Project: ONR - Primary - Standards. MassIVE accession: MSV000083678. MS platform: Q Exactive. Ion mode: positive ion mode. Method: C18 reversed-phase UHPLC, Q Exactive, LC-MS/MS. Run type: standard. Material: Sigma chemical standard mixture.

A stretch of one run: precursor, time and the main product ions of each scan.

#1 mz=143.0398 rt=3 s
(60.987 2)
(78.997 6)
(84.960 46)
(97.008 25)
(102.013 8)
(102.970 8)
(120.024 100)
(120.981 2)
(143.040 2)

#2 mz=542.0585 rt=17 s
(62.092 5)
(120.966 22)
(150.065 6)
(184.058 11)
(185.042 38)
(192.987 12)
(202.068 19)
(222.999 39)
(282.035 90)
(283.019 100)

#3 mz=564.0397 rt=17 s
(53.986 5)
(142.948 12)
(214.960 19)
(244.973 32)
(283.022 6)
(304.009 100)
(305.001 52)
(332.750 6)
(350.232 5)

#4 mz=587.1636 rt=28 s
(84.960 36)
(136.062 11)
(143.002 6)
(192.020 36)
(210.030 21)
(219.018 12)
(220.015 100)
(238.024 60)
(336.062 44)
(354.073 20)

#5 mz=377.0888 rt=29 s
(84.960 40)
(136.062 6)
(192.020 29)
(210.031 10)
(219.018 11)
(220.015 100)
(238.026 36)
(310.002 5)
(336.062 20)
(354.073 11)

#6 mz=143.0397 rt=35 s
(60.958 2)
(60.987 3)
(78.997 7)
(79.018 2)
(84.960 36)
(97.008 23)
(102.013 8)
(102.970 6)
(120.024 100)

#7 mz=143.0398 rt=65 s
(60.987 3)
(78.997 7)
(84.960 42)
(97.008 25)
(102.013 9)
(102.970 7)
(120.024 100)

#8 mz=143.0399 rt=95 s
(60.958 2)
(60.987 3)
(78.997 8)
(84.960 39)
(97.008 25)
(102.013 9)
(102.971 6)
(120.024 100)

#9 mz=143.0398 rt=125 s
(60.958 2)
(60.987 4)
(78.997 7)
(79.018 2)
(84.960 28)
(97.008 25)
(102.013 9)
(102.970 4)
(120.024 100)

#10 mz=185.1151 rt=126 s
(84.960 100)
(102.971 19)
(120.965 2)
(120.981 2)
(125.987 9)
(143.997 17)
(162.009 5)
(170.870 2)
(185.116 28)

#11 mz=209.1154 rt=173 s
(84.960 100)
(85.964 5)
(102.971 16)
(125.987 6)
(143.997 21)
(149.061 7)
(186.966 6)
(209.116 34)

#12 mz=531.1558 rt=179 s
(116.002 11)
(230.049 36)
(241.065 5)
(248.060 9)
(259.075 100)
(277.085 25)
(285.056 12)
(303.064 11)
(443.138 4)
(531.155 22)
